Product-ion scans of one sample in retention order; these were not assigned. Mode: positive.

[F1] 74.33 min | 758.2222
mz[147.0659] = 95; mz[149.0447] = 313; mz[184.0734] = 999; mz[221.0844] = 243; mz[225.0431] = 139; mz[239.0956] = 86; mz[266.9981] = 48; mz[281.0512] = 519; mz[285.0110] = 77; mz[299.0616] = 352; mz[326.9638] = 68; mz[341.0179] = 358; mz[344.9767] = 65; mz[355.0696] = 244; mz[359.0296] = 293; mz[415.0372] = 266; mz[429.0899] = 94; mz[475.0023] = 37

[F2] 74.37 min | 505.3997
mz[193.1542] = 47; mz[277.2417] = 42; mz[307.2536] = 47; mz[337.1934] = 46; mz[385.4738] = 42; mz[417.2213] = 56; mz[429.4951] = 58; mz[444.4970] = 46; mz[445.4920] = 140; mz[447.1032] = 149; mz[448.2446] = 67; mz[463.3946] = 66; mz[469.4513] = 165; mz[477.6686] = 62; mz[487.4205] = 999; mz[488.4653] = 309; mz[496.9369] = 320; mz[497.5555] = 192

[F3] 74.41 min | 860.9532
mz[184.1234] = 30; mz[197.1300] = 35; mz[517.5450] = 24; mz[561.7829] = 40; mz[589.6804] = 31; mz[604.5109] = 42; mz[633.5438] = 24; mz[646.1802] = 35; mz[675.6422] = 28; mz[718.6240] = 50; mz[799.3829] = 28; mz[801.5135] = 121; mz[802.8671] = 30; mz[825.0383] = 49; mz[825.9084] = 52; mz[843.0275] = 341; mz[843.9117] = 999; mz[844.7725] = 95

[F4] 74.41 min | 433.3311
mz[98.9840] = 999; mz[133.0855] = 46; mz[142.0994] = 45; mz[149.0234] = 492; mz[208.9533] = 201; mz[210.9505] = 337; mz[320.9245] = 46; mz[346.8602] = 51; mz[388.0108] = 51; mz[407.2108] = 49

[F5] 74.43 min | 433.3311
mz[99.0989] = 201; mz[127.0444] = 667; mz[141.0338] = 726; mz[149.0285] = 176; mz[211.0037] = 127; mz[273.0519] = 79; mz[275.1511] = 999; mz[289.1343] = 913; mz[293.2589] = 320; mz[307.2612] = 172; mz[319.0190] = 111; mz[320.9354] = 623; mz[322.8918] = 442; mz[373.3810] = 70; mz[397.4680] = 131; mz[415.4744] = 748; mz[416.4062] = 268; mz[417.2982] = 76

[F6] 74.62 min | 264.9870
mz[95.0855] = 24; mz[97.1008] = 40; mz[109.1009] = 36; mz[111.1169] = 19; mz[121.1012] = 29; mz[123.1167] = 14; mz[135.1170] = 31; mz[149.1324] = 30; mz[205.9735] = 16; mz[206.9741] = 16; mz[207.9757] = 15; mz[221.9925] = 110; mz[222.9770] = 999; mz[223.9782] = 896; mz[224.9791] = 490; mz[247.2424] = 74; mz[247.9718] = 19; mz[264.9869] = 508

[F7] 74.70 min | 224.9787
mz[109.0124] = 18; mz[110.9860] = 50; mz[113.1176] = 33; mz[123.1278] = 87; mz[124.1474] = 88; mz[137.1415] = 35; mz[149.1186] = 19; mz[164.1223] = 28; mz[165.1328] = 141; mz[168.1569] = 46; mz[169.1839] = 26; mz[179.1226] = 63; mz[182.1991] = 59; mz[183.0911] = 135; mz[184.0618] = 33; mz[189.2040] = 68; mz[197.1975] = 61; mz[207.2646] = 999

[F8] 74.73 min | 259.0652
mz[133.1007] = 58; mz[134.9600] = 87; mz[151.1899] = 60; mz[157.0591] = 93; mz[159.0073] = 77; mz[162.1069] = 124; mz[163.1763] = 154; mz[171.0520] = 65; mz[175.2175] = 207; mz[199.0979] = 229; mz[201.1915] = 254; mz[203.1724] = 56; mz[213.2479] = 75; mz[217.1133] = 292; mz[224.2127] = 90; mz[231.2099] = 176; mz[241.2073] = 999; mz[242.1096] = 140

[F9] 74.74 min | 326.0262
mz[222.9942] = 25; mz[223.9785] = 33; mz[224.9791] = 341; mz[233.0362] = 12; mz[248.9736] = 10; mz[266.0055] = 436; mz[266.9897] = 999; mz[284.9994] = 10

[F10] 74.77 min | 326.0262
mz[141.0341] = 49; mz[151.1987] = 27; mz[163.0713] = 26; mz[183.0701] = 40; mz[197.1036] = 37; mz[211.1476] = 31; mz[223.2438] = 33; mz[249.1553] = 48; mz[251.1276] = 62; mz[266.0240] = 999; mz[267.0564] = 666; mz[280.3471] = 67; mz[281.2128] = 43; mz[284.2783] = 75; mz[290.2106] = 57; mz[296.2202] = 50; mz[308.2691] = 571; mz[309.2799] = 176

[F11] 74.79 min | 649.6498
mz[206.2098] = 74; mz[239.2572] = 74; mz[251.2148] = 66; mz[335.3204] = 77; mz[364.8757] = 77; mz[375.4274] = 187; mz[535.5118] = 101; mz[537.5428] = 90; mz[561.5439] = 119; mz[589.6871] = 181; mz[591.6519] = 96; mz[593.4620] = 362; mz[603.5099] = 103; mz[618.4664] = 85; mz[630.9946] = 85; mz[631.6718] = 999; mz[632.6397] = 214; mz[640.8995] = 67

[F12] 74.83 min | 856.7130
mz[184.0630] = 999; mz[393.4772] = 21; mz[513.6082] = 23; mz[519.8294] = 27; mz[592.7308] = 20; mz[600.4716] = 28; mz[660.8537] = 22; mz[672.7942] = 23; mz[755.1266] = 35; mz[759.9673] = 32; mz[771.6093] = 35; mz[784.9595] = 45; mz[796.6543] = 56; mz[797.7546] = 66; mz[798.8734] = 76; mz[810.8309] = 22; mz[838.9548] = 178; mz[839.8344] = 74

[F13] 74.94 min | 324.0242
mz[196.1529] = 71; mz[222.2563] = 45; mz[225.1714] = 51; mz[226.1415] = 43; mz[227.2179] = 49; mz[251.1948] = 67; mz[264.0175] = 725; mz[264.9923] = 785; mz[266.0610] = 129; mz[278.3098] = 60; mz[280.2206] = 57; mz[283.0462] = 42; mz[287.3181] = 47; mz[289.3139] = 94; mz[290.2501] = 53; mz[296.2443] = 102; mz[306.2548] = 999; mz[307.2091] = 369

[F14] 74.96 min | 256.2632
mz[123.0428] = 91; mz[168.0879] = 117; mz[172.1581] = 105; mz[181.0969] = 138; mz[183.1168] = 137; mz[196.2256] = 390; mz[198.2557] = 243; mz[199.1657] = 129; mz[210.2643] = 148; mz[211.0915] = 93; mz[212.1879] = 90; mz[214.2062] = 132; mz[215.1911] = 120; mz[219.1957] = 104; mz[220.2343] = 98; mz[238.2565] = 999; mz[239.1614] = 956; mz[240.1931] = 184

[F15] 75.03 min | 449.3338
mz[85.1091] = 145; mz[99.0757] = 168; mz[141.0779] = 408; mz[142.0604] = 485; mz[143.1270] = 164; mz[290.2924] = 527; mz[291.2647] = 511; mz[308.2215] = 135; mz[309.2696] = 208; mz[365.1413] = 100; mz[375.3177] = 111; mz[389.2882] = 196; mz[391.3194] = 200; mz[407.4948] = 89; mz[413.4046] = 112; mz[431.4843] = 999; mz[432.4134] = 141; mz[439.9911] = 94

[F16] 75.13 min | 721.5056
mz[184.0861] = 407; mz[337.2209] = 77; mz[379.2921] = 106; mz[400.3279] = 154; mz[588.7572] = 77; mz[597.5983] = 92; mz[636.2429] = 85; mz[648.5251] = 91; mz[660.2169] = 80; mz[661.4681] = 532; mz[662.3745] = 95; mz[663.5126] = 211; mz[665.4313] = 166; mz[677.4492] = 166; mz[702.9266] = 193; mz[703.7341] = 999; mz[704.8168] = 806; mz[705.7104] = 176

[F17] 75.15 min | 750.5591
mz[359.4229] = 113; mz[361.3253] = 201; mz[364.2417] = 999; mz[387.4046] = 601; mz[389.4340] = 184; mz[390.3786] = 826; mz[392.3398] = 381; mz[468.5139] = 77; mz[480.1324] = 134; mz[493.6910] = 74; mz[609.6885] = 159; mz[690.9083] = 118; mz[692.3026] = 93; mz[707.6639] = 207; mz[715.3769] = 110; mz[723.6036] = 78; mz[732.6799] = 872; mz[733.7592] = 149

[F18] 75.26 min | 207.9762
mz[98.0967] = 28; mz[143.9840] = 13; mz[148.1116] = 33; mz[151.1231] = 36; mz[166.0861] = 29; mz[190.1230] = 48; mz[190.1588] = 29; mz[207.9763] = 999

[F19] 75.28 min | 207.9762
mz[116.0373] = 304; mz[121.0949] = 170; mz[124.0364] = 70; mz[134.0980] = 160; mz[139.1280] = 121; mz[147.0971] = 204; mz[148.0939] = 356; mz[149.0307] = 297; mz[151.1731] = 460; mz[152.0333] = 227; mz[165.0978] = 664; mz[166.0556] = 708; mz[166.9576] = 299; mz[178.2066] = 233; mz[180.2338] = 794; mz[189.1743] = 131; mz[190.1364] = 764; mz[191.0637] = 999

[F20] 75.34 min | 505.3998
mz[123.0379] = 53; mz[265.2331] = 39; mz[309.3372] = 36; mz[331.3641] = 61; mz[347.3507] = 112; mz[381.4051] = 43; mz[417.4930] = 32; mz[429.3326] = 43; mz[443.4272] = 38; mz[445.4048] = 130; mz[446.3217] = 37; mz[447.3246] = 99; mz[459.5028] = 42; mz[463.3733] = 40; mz[469.4751] = 79; mz[487.4139] = 999; mz[488.4928] = 189; mz[497.0767] = 260

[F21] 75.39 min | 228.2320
mz[116.0242] = 50; mz[128.1655] = 452; mz[142.0588] = 49; mz[147.0580] = 69; mz[168.1630] = 142; mz[169.1408] = 64; mz[170.2223] = 337; mz[175.1624] = 264; mz[183.2053] = 94; mz[185.1948] = 79; mz[186.1869] = 210; mz[187.0386] = 120; mz[188.0207] = 64; mz[192.1992] = 154; mz[193.2174] = 424; mz[210.2430] = 731; mz[211.1541] = 999; mz[212.1183] = 73

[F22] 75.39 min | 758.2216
mz[147.0655] = 98; mz[149.0449] = 385; mz[167.0550] = 67; mz[184.0734] = 999; mz[207.0337] = 59; mz[221.0848] = 311; mz[225.0425] = 178; mz[239.0957] = 69; mz[281.0512] = 637; mz[285.0101] = 84; mz[299.0619] = 426; mz[326.9660] = 53; mz[341.0176] = 424; mz[344.9761] = 60; mz[355.0699] = 294; mz[359.0292] = 328; mz[415.0372] = 348; mz[429.0874] = 89

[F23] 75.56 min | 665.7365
mz[338.3768] = 7; mz[352.3938] = 162; mz[353.3974] = 98; mz[356.3888] = 19; mz[357.3930] = 7; mz[496.2700] = 11; mz[497.2729] = 24; mz[552.3455] = 6; mz[553.3337] = 11; mz[646.7228] = 55; mz[647.7247] = 70; mz[665.7357] = 999

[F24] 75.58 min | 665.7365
mz[552.5012] = 45; mz[553.4050] = 150; mz[607.7427] = 43; mz[608.5320] = 190; mz[609.4418] = 999; mz[610.4328] = 32; mz[646.9366] = 171; mz[647.7943] = 369; mz[648.8471] = 187

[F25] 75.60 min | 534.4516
mz[263.3316] = 77; mz[333.2241] = 77; mz[363.2706] = 88; mz[381.2656] = 75; mz[417.3560] = 60; mz[434.7264] = 143; mz[439.3920] = 60; mz[444.3506] = 63; mz[450.1770] = 62; mz[474.5524] = 316; mz[475.4080] = 133; mz[476.3564] = 208; mz[477.1830] = 71; mz[491.4644] = 144; mz[513.3871] = 69; mz[516.4915] = 999; mz[517.5089] = 550; mz[526.3351] = 128

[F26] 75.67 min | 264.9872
mz[95.0853] = 28; mz[97.1009] = 25; mz[109.1013] = 26; mz[111.1171] = 19; mz[121.1009] = 18; mz[123.1162] = 17; mz[135.1173] = 34; mz[163.1483] = 15; mz[207.9739] = 15; mz[221.9927] = 117; mz[222.9771] = 999; mz[223.9783] = 878; mz[224.9791] = 445; mz[247.1647] = 14; mz[247.2423] = 96; mz[247.9711] = 38; mz[248.9723] = 26; mz[264.9869] = 721

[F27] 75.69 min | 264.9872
mz[109.1329] = 73; mz[123.0841] = 82; mz[135.1573] = 93; mz[149.1930] = 100; mz[163.1326] = 82; mz[165.1562] = 47; mz[177.1715] = 47; mz[178.2167] = 47; mz[181.1140] = 47; mz[191.0891] = 56; mz[205.1916] = 144; mz[207.1527] = 115; mz[219.2671] = 65; mz[223.1573] = 64; mz[229.2140] = 48; mz[246.2139] = 78; mz[247.2289] = 999; mz[248.1993] = 86

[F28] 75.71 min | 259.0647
mz[96.9696] = 156; mz[109.1098] = 221; mz[123.0754] = 129; mz[144.9500] = 158; mz[157.1405] = 164; mz[169.0244] = 112; mz[183.0453] = 151; mz[185.0002] = 310; mz[193.1973] = 127; mz[199.2518] = 477; mz[201.0201] = 175; mz[212.0963] = 153; mz[215.0115] = 109; mz[217.0761] = 411; mz[224.1316] = 189; mz[231.1670] = 108; mz[241.1508] = 999; mz[242.1558] = 295

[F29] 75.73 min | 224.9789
mz[123.1158] = 54; mz[124.0393] = 41; mz[137.0551] = 40; mz[147.0539] = 44; mz[151.0951] = 103; mz[163.9929] = 52; mz[165.0276] = 120; mz[168.0977] = 44; mz[171.0157] = 47; mz[179.1289] = 120; mz[182.1610] = 93; mz[183.1290] = 241; mz[183.9432] = 54; mz[189.1888] = 56; mz[197.1309] = 47; mz[207.1406] = 999; mz[208.1724] = 130; mz[211.0355] = 58

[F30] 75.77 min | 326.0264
mz[222.9945] = 32; mz[223.9782] = 33; mz[224.9790] = 333; mz[233.0361] = 11; mz[248.9735] = 11; mz[266.0054] = 432; mz[266.9895] = 999

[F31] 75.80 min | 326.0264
mz[183.1414] = 37; mz[220.2538] = 31; mz[238.2543] = 53; mz[247.0941] = 33; mz[252.2246] = 54; mz[265.9806] = 999; mz[267.0080] = 673; mz[268.2850] = 97; mz[281.2434] = 57; mz[282.2157] = 124; mz[284.2747] = 109; mz[285.0900] = 28; mz[290.2416] = 134; mz[294.3140] = 60; mz[307.2477] = 97; mz[308.3150] = 555; mz[309.2928] = 132; mz[309.9512] = 41

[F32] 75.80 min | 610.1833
mz[147.0637] = 30; mz[149.0443] = 121; mz[221.0841] = 263; mz[239.0951] = 73; mz[266.9983] = 92; mz[281.0509] = 206; mz[285.0093] = 176; mz[296.3309] = 105; mz[297.3354] = 112; mz[299.0609] = 125; mz[352.3923] = 70; mz[353.3973] = 102; mz[355.0700] = 999; mz[400.9832] = 122; mz[415.0350] = 84; mz[567.0193] = 34; mz[591.6633] = 135; mz[592.6599] = 32

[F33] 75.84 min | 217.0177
mz[59.0881] = 90; mz[106.9155] = 40; mz[109.0861] = 33; mz[114.1069] = 40; mz[119.1031] = 35; mz[129.0947] = 40; mz[132.9555] = 73; mz[155.0716] = 771; mz[157.0537] = 820; mz[157.9540] = 192; mz[159.0490] = 124; mz[161.2030] = 58; mz[173.1516] = 558; mz[175.1284] = 77; mz[179.9673] = 41; mz[182.0146] = 63; mz[189.1629] = 68; mz[199.0917] = 999

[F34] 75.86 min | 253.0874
mz[111.0946] = 28; mz[123.1475] = 72; mz[137.1282] = 36; mz[138.0907] = 61; mz[138.9838] = 31; mz[141.1162] = 31; mz[151.1324] = 30; mz[169.1086] = 74; mz[192.9999] = 431; mz[194.0335] = 38; mz[195.1796] = 100; mz[196.2154] = 195; mz[207.2585] = 94; mz[211.0310] = 999; mz[211.9166] = 23; mz[217.2195] = 107; mz[235.2187] = 511; mz[236.2487] = 155

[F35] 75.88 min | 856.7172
mz[183.9926] = 999; mz[184.9260] = 29; mz[264.2838] = 35; mz[375.3334] = 32; mz[461.6951] = 34; mz[599.5268] = 27; mz[601.3242] = 63; mz[611.3716] = 41; mz[648.5341] = 30; mz[765.0226] = 32; mz[771.7556] = 74; mz[774.5031] = 64; mz[796.7025] = 51; mz[797.8293] = 37; mz[799.7823] = 35; mz[810.4969] = 56; mz[838.8612] = 287; mz[839.7749] = 136

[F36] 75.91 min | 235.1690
mz[121.0594] = 18; mz[123.0957] = 19; mz[139.0155] = 22; mz[161.1866] = 47; mz[163.1206] = 16; mz[165.1345] = 52; mz[173.1875] = 45; mz[175.1561] = 85; mz[176.1406] = 61; mz[177.2127] = 23; mz[179.1334] = 49; mz[189.2257] = 62; mz[191.1984] = 37; mz[193.0157] = 999; mz[194.1133] = 60; mz[207.2178] = 71; mz[217.2321] = 389; mz[218.1859] = 89

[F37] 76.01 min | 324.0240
mz[148.1388] = 53; mz[209.0398] = 58; mz[211.9304] = 52; mz[226.1732] = 70; mz[235.1374] = 72; mz[263.1272] = 122; mz[263.9874] = 652; mz[264.9512] = 999; mz[266.0708] = 351; mz[268.1864] = 72; mz[279.1660] = 79; mz[280.0907] = 140; mz[282.1322] = 137; mz[289.3127] = 120; mz[296.1748] = 113; mz[305.3096] = 236; mz[306.1784] = 795; mz[307.2050] = 323

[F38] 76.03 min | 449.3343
mz[85.0421] = 74; mz[99.0844] = 71; mz[141.0237] = 310; mz[142.1320] = 207; mz[289.1974] = 95; mz[290.1679] = 262; mz[291.1352] = 413; mz[308.2856] = 121; mz[309.2050] = 184; mz[347.1223] = 95; mz[349.3575] = 67; mz[389.2439] = 291; mz[391.2742] = 137; mz[403.3923] = 74; mz[405.4210] = 91; mz[431.4129] = 999; mz[432.3880] = 200; mz[433.1767] = 98

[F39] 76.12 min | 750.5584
mz[314.3089] = 126; mz[364.3786] = 999; mz[387.3500] = 589; mz[390.3240] = 563; mz[392.4288] = 320; mz[537.5436] = 81; mz[609.6386] = 177; mz[626.8489] = 137; mz[627.7112] = 86; mz[690.5460] = 190; mz[692.5977] = 130; mz[693.2992] = 289; mz[697.6706] = 73; mz[706.5881] = 91; mz[707.7087] = 158; mz[720.5717] = 69; mz[732.6706] = 781; mz[733.5991] = 80

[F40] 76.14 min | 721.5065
mz[184.0878] = 578; mz[437.2555] = 198; mz[457.2755] = 200; mz[509.5222] = 163; mz[597.6055] = 195; mz[618.7193] = 199; mz[633.5989] = 149; mz[660.5903] = 183; mz[661.6447] = 838; mz[663.8292] = 364; mz[664.6483] = 155; mz[665.5009] = 168; mz[684.8843] = 277; mz[690.7801] = 179; mz[702.9101] = 318; mz[703.6306] = 999; mz[704.7382] = 407; mz[705.5024] = 524

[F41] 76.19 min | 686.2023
mz[137.0151] = 149; mz[149.0453] = 436; mz[221.0842] = 608; mz[225.0429] = 363; mz[239.0947] = 202; mz[281.0487] = 191; mz[285.0108] = 201; mz[299.0623] = 157; mz[341.0172] = 925; mz[342.0166] = 311; mz[343.0151] = 999; mz[355.0701] = 387; mz[356.0693] = 356; mz[357.0680] = 460; mz[359.0297] = 699; mz[360.0306] = 274; mz[361.0255] = 593; mz[431.0862] = 250

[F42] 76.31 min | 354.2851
mz[102.9836] = 999; mz[123.1389] = 28; mz[164.0597] = 31; mz[164.9929] = 25; mz[175.0492] = 394; mz[177.0851] = 28; mz[222.0663] = 34; mz[267.1559] = 48; mz[270.0283] = 26; mz[285.1108] = 81; mz[294.1725] = 58; mz[295.1013] = 80; mz[296.2997] = 33; mz[297.3315] = 27; mz[312.1952] = 27; mz[319.3012] = 39; mz[336.2370] = 285; mz[337.2588] = 462

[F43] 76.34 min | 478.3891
mz[247.2116] = 89; mz[297.2924] = 107; mz[349.2974] = 91; mz[357.1744] = 100; mz[405.3781] = 93; mz[418.2624] = 233; mz[419.2329] = 218; mz[420.3643] = 415; mz[425.4895] = 124; mz[433.3361] = 177; mz[434.9703] = 151; mz[436.2879] = 100; mz[442.3788] = 89; mz[443.2322] = 106; mz[460.3983] = 999; mz[461.4002] = 819; mz[462.2528] = 238; mz[469.5146] = 116

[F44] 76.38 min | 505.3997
mz[253.2388] = 78; mz[349.2363] = 98; mz[393.3434] = 81; mz[417.2358] = 90; mz[419.7561] = 126; mz[429.4114] = 73; mz[431.3260] = 69; mz[443.4668] = 131; mz[444.3749] = 102; mz[445.3875] = 208; mz[447.3193] = 303; mz[459.6558] = 70; mz[469.4573] = 135; mz[487.4659] = 999; mz[488.5427] = 354; mz[492.4471] = 70; mz[496.8474] = 431; mz[497.4917] = 208

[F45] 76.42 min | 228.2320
mz[102.0798] = 53; mz[111.1468] = 55; mz[128.1227] = 515; mz[135.0251] = 50; mz[155.1813] = 107; mz[166.0750] = 85; mz[168.0813] = 294; mz[168.9991] = 51; mz[169.9261] = 190; mz[171.0966] = 59; mz[172.1642] = 76; mz[175.0827] = 81; mz[183.1495] = 68; mz[186.1332] = 66; mz[193.1344] = 736; mz[200.1650] = 51; mz[210.1634] = 999; mz[211.2477] = 965

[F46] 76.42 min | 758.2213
mz[147.0657] = 92; mz[149.0449] = 414; mz[184.0736] = 999; mz[207.0332] = 50; mz[221.0844] = 332; mz[225.0435] = 205; mz[239.0947] = 82; mz[266.9991] = 54; mz[281.0514] = 583; mz[285.0105] = 79; mz[299.0621] = 450; mz[341.0180] = 503; mz[344.9766] = 97; mz[355.0706] = 315; mz[359.0286] = 373; mz[415.0371] = 407; mz[429.0859] = 96; mz[475.0043] = 50

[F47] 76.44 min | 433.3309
mz[95.8605] = 32; mz[98.9840] = 999; mz[119.1369] = 32; mz[122.1222] = 38; mz[133.0854] = 34; mz[149.0234] = 362; mz[161.1970] = 32; mz[188.0663] = 39; mz[205.9124] = 32; mz[208.0426] = 29; mz[208.1183] = 32; mz[208.9529] = 98; mz[210.9498] = 126; mz[251.9214] = 30; mz[275.0472] = 31; mz[409.1844] = 33

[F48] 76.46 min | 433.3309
mz[85.1124] = 369; mz[99.1029] = 165; mz[127.1221] = 718; mz[141.0995] = 620; mz[148.9889] = 185; mz[275.1229] = 999; mz[289.1240] = 808; mz[293.2145] = 269; mz[307.2026] = 297; mz[319.0469] = 245; mz[320.9659] = 965; mz[323.0385] = 645; mz[324.0493] = 172; mz[345.3246] = 116; mz[373.1775] = 179; mz[374.4348] = 106; mz[415.4189] = 898; mz[416.3161] = 570

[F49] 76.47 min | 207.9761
mz[92.0732] = 12; mz[127.9702] = 11; mz[151.1227] = 26; mz[153.9669] = 11; mz[166.0862] = 40; mz[190.1218] = 30; mz[190.1586] = 22; mz[207.9761] = 999

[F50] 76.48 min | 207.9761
mz[84.0119] = 38; mz[98.1268] = 43; mz[110.1157] = 40; mz[112.0741] = 32; mz[115.9501] = 156; mz[134.1141] = 36; mz[137.8947] = 46; mz[147.1192] = 31; mz[148.0532] = 87; mz[149.1308] = 98; mz[150.0367] = 41; mz[164.0197] = 164; mz[165.1194] = 236; mz[166.0897] = 999; mz[167.0085] = 179; mz[180.2272] = 251; mz[190.1877] = 689; mz[191.2029] = 191

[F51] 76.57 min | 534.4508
mz[330.2598] = 80; mz[391.2885] = 89; mz[420.8931] = 84; mz[448.8985] = 171; mz[474.4130] = 259; mz[475.3283] = 169; mz[476.5716] = 93; mz[477.4335] = 85; mz[490.4284] = 112; mz[498.2869] = 169; mz[499.4401] = 157; mz[505.8024] = 99; mz[515.9061] = 140; mz[516.5802] = 999; mz[517.4647] = 793; mz[518.2607] = 96; mz[526.3706] = 121; mz[528.4592] = 110

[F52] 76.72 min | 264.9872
mz[95.0852] = 24; mz[97.1010] = 13; mz[109.1009] = 26; mz[111.1163] = 13; mz[121.1011] = 16; mz[123.1160] = 15; mz[135.1161] = 17; mz[149.1324] = 13; mz[206.9749] = 13; mz[207.0030] = 11; mz[221.9930] = 116; mz[222.9769] = 999; mz[223.9781] = 904; mz[224.9789] = 423; mz[247.2419] = 76; mz[247.9711] = 32; mz[248.9739] = 13; mz[264.9868] = 835

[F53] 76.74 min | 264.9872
mz[123.1289] = 43; mz[135.0531] = 37; mz[137.0573] = 44; mz[139.0130] = 68; mz[149.0883] = 60; mz[151.1315] = 67; mz[153.0663] = 38; mz[163.2078] = 55; mz[167.1714] = 53; mz[177.0582] = 43; mz[205.1510] = 93; mz[207.0921] = 60; mz[209.1295] = 46; mz[219.1964] = 56; mz[223.0211] = 74; mz[229.1542] = 48; mz[247.1457] = 999; mz[248.1674] = 60

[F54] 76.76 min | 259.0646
mz[121.1073] = 86; mz[135.1372] = 96; mz[154.1149] = 92; mz[157.1086] = 176; mz[159.0747] = 162; mz[177.0297] = 181; mz[185.0842] = 95; mz[189.2434] = 107; mz[199.1847] = 275; mz[200.1999] = 102; mz[201.2302] = 91; mz[216.0407] = 89; mz[217.0916] = 579; mz[229.1499] = 134; mz[231.0830] = 198; mz[232.0965] = 88; mz[241.1537] = 999; mz[242.0789] = 779

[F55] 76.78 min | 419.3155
mz[85.0911] = 97; mz[127.0323] = 363; mz[148.9912] = 129; mz[275.1840] = 595; mz[289.2338] = 163; mz[293.1721] = 213; mz[329.2513] = 71; mz[333.9582] = 58; mz[359.1882] = 123; mz[360.2867] = 54; mz[361.2005] = 139; mz[362.3736] = 83; mz[363.3030] = 86; mz[376.4218] = 87; mz[377.2942] = 78; mz[378.2613] = 62; mz[401.4443] = 999; mz[402.3259] = 871

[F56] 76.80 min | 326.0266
mz[222.9937] = 31; mz[223.9784] = 34; mz[224.9790] = 349; mz[233.0366] = 13; mz[248.9735] = 22; mz[266.0055] = 405; mz[266.9895] = 999

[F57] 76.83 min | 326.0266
mz[85.9577] = 38; mz[155.0479] = 39; mz[209.8886] = 33; mz[238.2659] = 33; mz[248.2697] = 33; mz[252.0905] = 48; mz[263.1252] = 37; mz[264.2079] = 45; mz[265.2266] = 65; mz[266.0836] = 999; mz[266.9615] = 599; mz[268.1098] = 42; mz[284.2079] = 60; mz[285.0966] = 29; mz[296.0307] = 40; mz[307.1535] = 92; mz[308.2428] = 454; mz[309.3287] = 292

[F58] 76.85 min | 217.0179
mz[59.0068] = 159; mz[83.0428] = 51; mz[115.0488] = 30; mz[128.9912] = 71; mz[129.9761] = 75; mz[132.9616] = 89; mz[155.1172] = 427; mz[157.0702] = 639; mz[158.0057] = 189; mz[158.9920] = 144; mz[161.1954] = 36; mz[171.1823] = 80; mz[172.0829] = 36; mz[173.0922] = 316; mz[175.0851] = 204; mz[176.0208] = 82; mz[199.1084] = 999; mz[200.0728] = 87

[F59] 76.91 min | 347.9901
mz[97.1045] = 30; mz[123.0096] = 29; mz[139.0091] = 41; mz[187.1074] = 53; mz[205.1476] = 37; mz[231.2541] = 31; mz[253.1607] = 53; mz[261.2089] = 95; mz[266.9600] = 75; mz[289.1120] = 136; mz[291.2368] = 171; mz[292.1416] = 40; mz[303.2804] = 33; mz[305.2476] = 99; mz[307.2307] = 47; mz[321.2797] = 54; mz[331.1988] = 999; mz[332.3211] = 43

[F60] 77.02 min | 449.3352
mz[85.0204] = 114; mz[99.0491] = 136; mz[141.0909] = 304; mz[142.1120] = 327; mz[289.1911] = 227; mz[290.2146] = 369; mz[291.2340] = 404; mz[308.2816] = 162; mz[309.3261] = 89; mz[361.4151] = 85; mz[389.3562] = 175; mz[391.2572] = 84; mz[403.4553] = 69; mz[413.2550] = 159; mz[422.0946] = 81; mz[431.5042] = 999; mz[432.4805] = 184; mz[433.2476] = 166

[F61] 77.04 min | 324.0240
mz[164.1354] = 44; mz[180.0518] = 61; mz[213.1261] = 44; mz[225.1131] = 57; mz[243.1754] = 77; mz[262.2084] = 81; mz[264.0279] = 820; mz[265.0135] = 918; mz[266.0999] = 122; mz[268.1285] = 51; mz[281.1931] = 79; mz[282.2097] = 93; mz[283.0601] = 103; mz[288.2807] = 100; mz[296.3110] = 54; mz[305.2790] = 220; mz[306.2611] = 999; mz[307.3110] = 378

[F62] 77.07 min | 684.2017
mz[147.0647] = 62; mz[149.0450] = 233; mz[207.0325] = 63; mz[221.0846] = 395; mz[223.0632] = 74; mz[225.0430] = 223; mz[239.0953] = 141; mz[266.9997] = 77; mz[281.0506] = 142; mz[285.0105] = 173; mz[299.0615] = 126; mz[341.0179] = 999; mz[355.0702] = 647; mz[359.0286] = 820; mz[400.9851] = 131; mz[429.0881] = 360; mz[475.0009] = 54; mz[569.4056] = 113

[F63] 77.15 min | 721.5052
mz[184.0157] = 231; mz[367.3907] = 111; mz[443.4069] = 93; mz[511.6567] = 104; mz[520.9431] = 117; mz[539.4767] = 138; mz[580.6506] = 85; mz[597.5758] = 136; mz[617.6666] = 142; mz[643.9246] = 92; mz[647.4336] = 160; mz[661.3866] = 585; mz[662.3253] = 352; mz[663.7108] = 156; mz[685.5932] = 101; mz[691.6158] = 97; mz[703.4802] = 999; mz[704.3295] = 294

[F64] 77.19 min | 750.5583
mz[361.3943] = 188; mz[364.3752] = 999; mz[387.3712] = 241; mz[390.3337] = 522; mz[392.2169] = 205; mz[575.5398] = 89; mz[609.7019] = 83; mz[626.5564] = 93; mz[642.5599] = 94; mz[663.8129] = 86; mz[664.8896] = 109; mz[692.2223] = 219; mz[693.0847] = 290; mz[707.6185] = 270; mz[715.5453] = 81; mz[732.0329] = 103; mz[732.6461] = 589; mz[733.6743] = 140

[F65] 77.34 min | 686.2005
mz[266.9592] = 39; mz[339.2260] = 40; mz[341.1228] = 89; mz[342.0720] = 45; mz[342.9371] = 89; mz[355.0652] = 83; mz[356.0931] = 64; mz[357.1280] = 99; mz[361.0562] = 40; mz[429.0991] = 493; mz[430.0659] = 405; mz[431.1007] = 999; mz[441.4213] = 33; mz[523.5103] = 79; mz[601.6057] = 58; mz[667.9171] = 165; mz[668.8329] = 136; mz[669.7032] = 165

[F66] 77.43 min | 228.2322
mz[58.0224] = 33; mz[88.1044] = 36; mz[114.1532] = 39; mz[128.1668] = 345; mz[144.1899] = 41; mz[152.1462] = 27; mz[168.0428] = 123; mz[169.1041] = 78; mz[170.1481] = 220; mz[175.2204] = 54; mz[182.9976] = 48; mz[184.1504] = 60; mz[185.1836] = 30; mz[186.1056] = 194; mz[193.2012] = 444; mz[210.1749] = 613; mz[211.1644] = 568; mz[228.2349] = 999

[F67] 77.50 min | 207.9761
mz[125.0692] = 11; mz[151.1234] = 15; mz[162.2063] = 10; mz[166.0866] = 34; mz[180.7932] = 10; mz[190.1227] = 24; mz[190.1585] = 17; mz[190.7719] = 10; mz[196.9499] = 10; mz[207.9763] = 999

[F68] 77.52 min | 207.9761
mz[100.1342] = 88; mz[122.0595] = 103; mz[124.8382] = 129; mz[126.0514] = 122; mz[135.0452] = 87; mz[136.0957] = 38; mz[137.1210] = 195; mz[148.0219] = 161; mz[151.0846] = 323; mz[152.0514] = 91; mz[162.0463] = 163; mz[164.9239] = 190; mz[166.0948] = 721; mz[167.1151] = 174; mz[173.0717] = 143; mz[180.1786] = 703; mz[190.2174] = 469; mz[191.1046] = 999

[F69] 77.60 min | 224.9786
mz[109.0359] = 59; mz[123.0417] = 59; mz[124.0668] = 132; mz[136.9904] = 62; mz[139.8971] = 39; mz[149.1244] = 49; mz[150.1142] = 61; mz[151.0930] = 44; mz[161.1582] = 57; mz[165.0420] = 176; mz[167.1362] = 74; mz[179.0989] = 280; mz[183.0776] = 155; mz[184.1133] = 117; mz[189.0715] = 78; mz[197.1179] = 37; mz[207.1653] = 999; mz[208.1561] = 137

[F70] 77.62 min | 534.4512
mz[167.0883] = 133; mz[187.1163] = 152; mz[348.7450] = 190; mz[447.3669] = 144; mz[449.1660] = 321; mz[452.3217] = 216; mz[471.2949] = 142; mz[474.2516] = 499; mz[475.1898] = 457; mz[476.3546] = 393; mz[477.3690] = 253; mz[491.3424] = 170; mz[492.4340] = 136; mz[498.4711] = 150; mz[499.3883] = 131; mz[500.3063] = 155; mz[516.4807] = 979; mz[517.4405] = 999

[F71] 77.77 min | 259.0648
mz[128.9964] = 112; mz[156.9803] = 228; mz[169.0050] = 74; mz[175.1923] = 183; mz[179.0559] = 102; mz[181.0691] = 123; mz[189.2235] = 195; mz[199.1511] = 589; mz[201.1788] = 221; mz[215.1670] = 238; mz[216.1590] = 352; mz[217.2171] = 590; mz[231.1414] = 178; mz[240.1289] = 98; mz[241.1461] = 999; mz[242.0900] = 396; mz[243.1085] = 121; mz[250.2914] = 74

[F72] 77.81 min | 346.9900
mz[187.0914] = 162; mz[189.0856] = 101; mz[221.2513] = 178; mz[227.0403] = 89; mz[235.2464] = 204; mz[237.0288] = 92; mz[259.2933] = 150; mz[265.1403] = 148; mz[287.2223] = 439; mz[289.2586] = 417; mz[291.3588] = 84; mz[301.2744] = 213; mz[311.3105] = 396; mz[312.3652] = 82; mz[329.3031] = 999; mz[330.2294] = 271; mz[331.0084] = 175; mz[345.0928] = 117

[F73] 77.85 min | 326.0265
mz[199.0919] = 20; mz[216.1604] = 42; mz[224.1209] = 21; mz[238.1636] = 23; mz[248.1853] = 25; mz[264.3274] = 20; mz[265.9761] = 999; mz[266.9338] = 591; mz[268.1936] = 71; mz[282.2486] = 66; mz[284.2113] = 72; mz[284.9784] = 48; mz[290.2603] = 30; mz[291.2551] = 32; mz[307.3592] = 68; mz[308.1706] = 349; mz[309.0854] = 69; mz[316.8196] = 24

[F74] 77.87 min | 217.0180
mz[59.0626] = 397; mz[111.0498] = 104; mz[115.0810] = 170; mz[129.0455] = 44; mz[129.9276] = 70; mz[133.0825] = 69; mz[135.0172] = 84; mz[147.1470] = 38; mz[157.0511] = 956; mz[157.9930] = 136; mz[172.9776] = 811; mz[175.0841] = 225; mz[175.9516] = 46; mz[182.2341] = 91; mz[199.0993] = 999; mz[200.1211] = 84; mz[203.0068] = 69; mz[208.2470] = 68

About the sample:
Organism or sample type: Homo sapiens
Acquired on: LTQ Orbitrap Velos
Study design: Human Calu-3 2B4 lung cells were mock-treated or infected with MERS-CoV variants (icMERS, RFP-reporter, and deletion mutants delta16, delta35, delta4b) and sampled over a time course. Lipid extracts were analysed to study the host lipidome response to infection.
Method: lipidomics, positive mode
Time: 12 hours
Material: Calu-3 2B4 cells
Treatment: icMERS-CoV infection
Study: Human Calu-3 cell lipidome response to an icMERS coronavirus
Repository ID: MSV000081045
